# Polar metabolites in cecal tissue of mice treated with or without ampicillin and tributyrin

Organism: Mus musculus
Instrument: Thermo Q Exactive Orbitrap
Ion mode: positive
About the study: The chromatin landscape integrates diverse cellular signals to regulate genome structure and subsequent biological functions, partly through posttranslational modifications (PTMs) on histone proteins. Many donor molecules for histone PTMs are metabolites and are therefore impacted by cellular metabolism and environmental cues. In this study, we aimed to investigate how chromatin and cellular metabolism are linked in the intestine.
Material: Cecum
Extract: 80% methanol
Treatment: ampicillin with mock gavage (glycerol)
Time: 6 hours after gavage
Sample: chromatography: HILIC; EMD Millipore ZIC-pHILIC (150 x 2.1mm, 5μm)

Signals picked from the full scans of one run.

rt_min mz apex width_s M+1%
9.51 214.099 1.3e5 29 -
9.51 168.096 1.2e5 90 -
9.51 300.120 1.1e5 15 -
9.51 218.139 4.7e4 25 -
9.51 533.326 1.3e5 19 29
9.54 230.158 5.9e4 23 -
9.55 468.249 4.9e4 21 27
9.57 175.071 1.2e5 13 -
9.57 166.122 1.0e5 15 -
9.57 183.106 6.0e4 10 -
9.57 182.056 5.7e4 10 -
9.57 154.086 5.4e4 13 -
9.57 200.164 5.4e4 8 -
9.58 442.164 6.0e4 29 -
9.60 94.065 4.4e5 11 9
9.60 286.139 1.9e5 17 -
9.60 288.228 1.6e5 15 -
9.60 171.149 1.4e5 27 -
9.60 309.042 1.3e5 21 -
9.60 101.071 9.3e4 78 -
9.60 332.096 8.6e4 21 -
9.60 298.097 7.8e4 84 -
9.60 84.055 7.4e4 96 -
9.60 322.106 6.9e4 17 -
9.60 182.081 6.1e4 34 -
9.60 215.094 6.1e4 10 -
9.60 395.202 5.9e4 15 -
9.60 115.086 5.2e4 31 -
9.60 415.171 4.9e4 11 -
9.60 116.143 4.3e4 15 -
9.63 372.151 5.1e5 15 15
9.63 138.043 4.0e5 17 8
9.63 146.081 1.8e5 44 -
9.63 145.119 1.5e5 10 -
9.63 103.039 1.2e5 19 -
9.63 178.072 1.0e5 11 -
9.63 125.107 9.5e4 23 -
9.63 314.146 8.1e4 11 -
9.63 138.066 7.5e4 15 -
9.63 139.086 6.0e4 21 -
9.63 112.075 5.2e4 19 -
9.63 152.070 5.2e4 23 -
9.63 75.055 4.9e4 17 -
9.63 130.122 4.8e4 15 -
9.63 186.149 4.4e4 17 -
9.63 257.149 4.4e4 34 -
9.63 104.045 4.4e4 19 -
9.63 173.136 4.4e4 19 -
9.64 480.176 1.0e5 17 24
9.67 182.102 6.0e5 19 -
9.67 143.154 4.9e5 54 12
9.67 115.123 4.3e5 40 -
9.67 142.086 1.7e5 32 -
9.67 119.070 1.4e5 19 -
9.67 191.164 1.2e5 98 -
9.67 227.102 9.2e4 29 -
9.67 103.131 8.3e4 17 -
9.67 89.059 8.2e4 21 -
9.67 107.070 5.3e4 88 -
9.67 192.050 5.0e4 13 -
9.67 246.133 4.6e4 10 -
9.67 155.054 4.4e4 8 -
9.67 502.158 2.0e5 21 19
9.70 147.065 1.9e5 17 -
9.70 252.144 1.8e5 19 -
9.70 400.182 1.7e5 23 -
9.70 99.055 1.5e5 100 -
9.70 292.073 1.4e5 19 -
9.70 270.085 1.2e5 19 -
9.70 297.144 1.2e5 65 -
9.70 127.086 9.3e4 84 -
9.70 278.211 7.4e4 19 -
9.70 255.134 6.2e4 17 -
9.70 115.050 4.6e4 10 -
9.73 152.057 5.4e5 11 -
9.73 176.128 3.7e5 21 -
9.73 104.107 3.6e5 17 -
9.73 144.048 2.8e5 40 -
9.73 244.191 1.6e5 100 -
9.73 171.076 1.5e5 21 -
9.73 133.072 1.4e5 17 -
9.73 240.142 1.4e5 98 -
9.73 151.096 8.1e4 13 -
9.73 238.074 7.8e4 17 -
9.73 141.139 7.0e4 13 -
9.73 263.124 6.7e4 15 -
9.73 55.054 5.5e4 13 -
9.73 102.066 5.3e4 11 -
9.73 305.124 5.2e4 15 -
9.73 188.092 5.0e4 54 -
9.76 100.050 2.0e5 21 -
9.76 174.124 1.8e5 17 -
9.76 178.053 1.7e5 17 -
9.76 112.087 1.5e5 105 -
9.76 199.063 1.4e5 19 -
9.76 195.088 1.3e5 50 -
9.76 156.065 8.7e4 23 -
9.76 111.091 6.9e4 94 -
9.76 234.133 6.7e4 15 -
9.76 310.176 5.5e4 13 -
9.76 128.107 4.7e4 10 -
9.76 237.123 4.7e4 13 -
9.76 231.124 4.7e4 8 -
9.79 87.093 8.5e4 13 -
9.79 161.165 5.7e4 19 -
9.79 377.250 4.9e4 15 -
9.83 126.066 1.5e5 23 -
9.83 209.092 1.1e5 17 -
9.83 180.145 7.3e4 21 -
9.83 196.080 7.2e4 40 -
9.86 69.070 4.3e5 17 -
9.86 289.139 4.0e5 17 14
9.86 258.108 3.0e5 17 -
9.86 133.099 2.8e5 17 -
9.86 328.139 2.7e5 25 -
9.86 303.155 2.1e5 17 -
9.86 178.123 1.3e5 69 -
9.86 91.107 1.1e5 17 -
9.86 223.111 1.1e5 17 -
9.86 189.087 1.1e5 23 -
9.86 381.186 9.0e4 23 -
9.86 80.049 8.2e4 29 -
9.86 343.189 7.4e4 15 -
9.86 117.066 5.1e4 61 -
9.86 81.017 4.3e4 40 -
9.86 535.108 1.2e5 23 24
9.89 431.097 5.7e5 17 22
9.89 170.081 2.2e5 59 -
9.89 58.065 2.0e5 17 -
9.89 107.967 1.4e5 31 -
9.89 353.192 1.1e5 15 -
9.89 96.044 8.5e4 96 -
9.89 74.087 6.2e4 15 -
9.89 255.145 6.1e4 33 -
9.89 110.071 6.1e4 50 -
9.89 123.941 6.0e4 34 -
9.89 115.075 4.6e4 15 -
9.89 131.118 4.3e4 44 -
9.92 129.066 7.6e4 71 -
9.92 127.123 5.0e4 21 -
9.95 101.060 5.6e4 27 -
9.98 176.092 5.8e5 19 -
9.98 100.075 5.4e5 71 -
9.98 222.097 4.6e5 42 8
9.98 104.107 4.4e5 19 -
9.98 174.112 3.6e5 21 10
9.98 130.061 2.2e5 13 -
9.98 180.032 1.4e5 21 -
9.98 159.076 1.3e5 19 -
9.98 285.156 8.2e4 19 -
9.98 147.092 7.5e4 92 -
9.98 138.091 6.4e4 17 -
9.98 290.135 5.8e4 17 -
9.98 131.162 5.3e4 50 -
9.98 313.175 5.2e4 8 -
9.98 193.133 5.2e4 55 -
9.98 296.258 5.0e4 33 -
9.98 203.102 4.8e4 15 -
9.98 97.076 4.5e4 65 -
10.02 158.154 4.5e5 27 10
10.02 113.107 3.1e5 8 -
10.02 116.107 2.2e5 17 -
10.02 186.076 1.6e5 54 -
10.02 325.160 1.1e5 23 -
10.02 168.090 1.1e5 15 -
10.02 226.180 1.1e5 71 -
10.02 246.108 1.1e5 15 -
10.02 205.118 5.9e4 38 -
10.02 226.107 5.7e4 15 -
10.02 185.092 5.2e4 25 -
10.02 131.053 4.3e4 11 -
10.02 462.288 6.8e4 27 28
10.02 487.192 5.0e4 17 19
10.05 145.049 1.1e5 17 -
10.05 174.132 7.2e4 31 -
10.05 697.276 6.1e4 36 29
10.08 130.050 5.6e5 19 -
10.08 141.066 5.4e5 19 -
10.08 208.064 3.9e5 21 -
10.08 84.044 2.8e5 21 -
10.08 172.181 6.4e4 48 -
10.08 217.118 4.4e4 40 -
10.09 446.196 5.9e5 29 21
10.09 464.206 3.9e5 38 21
10.09 486.188 2.1e5 38 -
10.09 675.294 4.6e4 33 34
10.11 150.112 5.6e5 17 7
10.11 224.113 5.5e5 21 10
10.11 144.065 2.7e5 27 -
10.11 338.341 1.2e5 92 -
10.11 342.202 7.4e4 31 -
10.11 127.050 6.8e4 29 -
10.11 105.067 4.9e4 11 -
10.11 275.160 4.7e4 17 -
10.11 192.050 4.6e4 27 -
10.14 72.980 2.2e5 23 -
10.14 160.133 2.0e5 13 -
10.14 120.065 1.8e5 33 -
10.14 246.095 1.2e5 19 -
10.14 228.196 1.1e5 104 -
